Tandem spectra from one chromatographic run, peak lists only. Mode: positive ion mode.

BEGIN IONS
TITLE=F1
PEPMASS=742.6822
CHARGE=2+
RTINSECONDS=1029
58.0653 93
81.1569 4
81.3902 4
86.0963 10
103.0891 5
105.0698 40
117.0699 6
128.7435 5
131.0854 8
139.4834 4
162.9558 6
184.0733 89
227.8927 5
355.2990 8
384.3252 62
386.3412 100
401.3514 27
403.3680 22
437.7829 4
483.1691 6
515.9482 6
667.6162 9
END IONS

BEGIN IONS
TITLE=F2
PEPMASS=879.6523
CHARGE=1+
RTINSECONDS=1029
91.9912 3
116.9678 43
134.9785 3
152.9889 2
195.0359 100
554.9366 2
721.8687 2
END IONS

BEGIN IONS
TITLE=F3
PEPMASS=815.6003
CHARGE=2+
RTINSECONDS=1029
86.0962 10
124.9996 4
130.1584 9
184.0733 100
185.0761 3
203.5793 2
740.5992 2
END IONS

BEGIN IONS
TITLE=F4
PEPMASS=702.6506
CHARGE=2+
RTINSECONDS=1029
105.0698 53
106.0732 6
117.0698 22
122.0963 7
131.0855 24
132.0889 8
145.1010 11
159.1168 5
187.1478 5
201.1630 5
355.2981 15
356.3023 15
358.3099 45
367.2989 4
368.3013 5
375.3380 13
384.3255 93
385.3288 100
386.3412 9
401.3519 46
402.3553 46
666.6017 14
END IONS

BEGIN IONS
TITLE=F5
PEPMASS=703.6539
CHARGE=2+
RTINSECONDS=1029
86.0963 7
124.9996 3
184.0732 100
END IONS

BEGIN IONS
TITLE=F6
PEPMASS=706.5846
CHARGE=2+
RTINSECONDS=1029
60.0809 2
86.0964 9
125.0000 4
184.0733 100
185.0769 16
186.0776 9
END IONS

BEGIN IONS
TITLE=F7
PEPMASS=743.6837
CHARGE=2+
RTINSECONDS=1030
58.0653 88
59.0605 90
68.5268 6
86.0963 13
88.7066 6
105.0699 28
117.0699 9
122.0960 6
131.0855 8
184.0732 100
203.8051 6
221.4947 6
278.7538 6
384.3254 25
385.3280 24
386.3425 42
387.3445 41
401.3507 8
402.3563 8
403.3694 8
404.3700 9
626.9812 6
END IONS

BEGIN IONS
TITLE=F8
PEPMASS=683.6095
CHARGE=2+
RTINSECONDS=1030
81.0698 4
83.0856 6
100.1119 55
101.1153 14
105.0698 38
117.0695 15
117.1383 8
122.0965 5
131.0854 20
145.1009 11
355.2981 14
364.3556 8
365.3588 22
366.3630 9
381.3832 37
382.3866 73
383.3898 60
384.3256 100
386.3416 10
401.3524 30
645.6270 4
647.6343 75
END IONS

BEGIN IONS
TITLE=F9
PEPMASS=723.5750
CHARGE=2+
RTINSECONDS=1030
86.0963 8
124.9999 3
184.0733 100
185.0777 3
END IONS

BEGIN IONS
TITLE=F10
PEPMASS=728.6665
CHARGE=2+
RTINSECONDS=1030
86.0964 7
105.0699 32
117.0699 10
122.0961 6
131.0855 14
145.1011 7
146.9816 5
157.1016 5
184.0733 75
185.0764 7
207.1751 4
355.2986 11
384.3256 100
386.3416 23
387.3463 6
400.3189 5
401.3522 50
403.3676 4
665.5949 10
683.6080 4
696.9953 4
737.9841 4
END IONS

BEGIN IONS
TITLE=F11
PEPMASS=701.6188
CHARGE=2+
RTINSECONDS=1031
105.0698 26
117.0698 13
122.0964 4
131.0854 18
143.0854 2
145.1012 9
159.1170 3
173.1323 3
187.1482 4
195.1169 2
201.1638 2
355.2988 13
367.2976 4
384.3257 100
401.3521 46
665.5957 9
END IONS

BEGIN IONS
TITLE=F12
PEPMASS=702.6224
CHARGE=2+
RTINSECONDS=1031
105.0699 54
106.0729 9
117.0697 21
118.0729 6
122.0962 10
131.0855 29
132.0891 6
145.1018 9
184.0733 5
355.2982 18
356.3028 13
358.3099 35
367.2979 5
368.3007 5
375.3375 9
384.3254 100
385.3289 98
386.3412 24
401.3521 46
402.3553 42
403.3686 5
666.6016 12
END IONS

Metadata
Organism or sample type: Homo sapiens
Instrument: Thermo Q Exactive Orbitrap
Strain: A549
Time: 24 hours
Method: reversed phase C30, positive mode
Material: lung cancer cells
Genotype: wild type
Run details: sample source: A549 cell line
Dataset: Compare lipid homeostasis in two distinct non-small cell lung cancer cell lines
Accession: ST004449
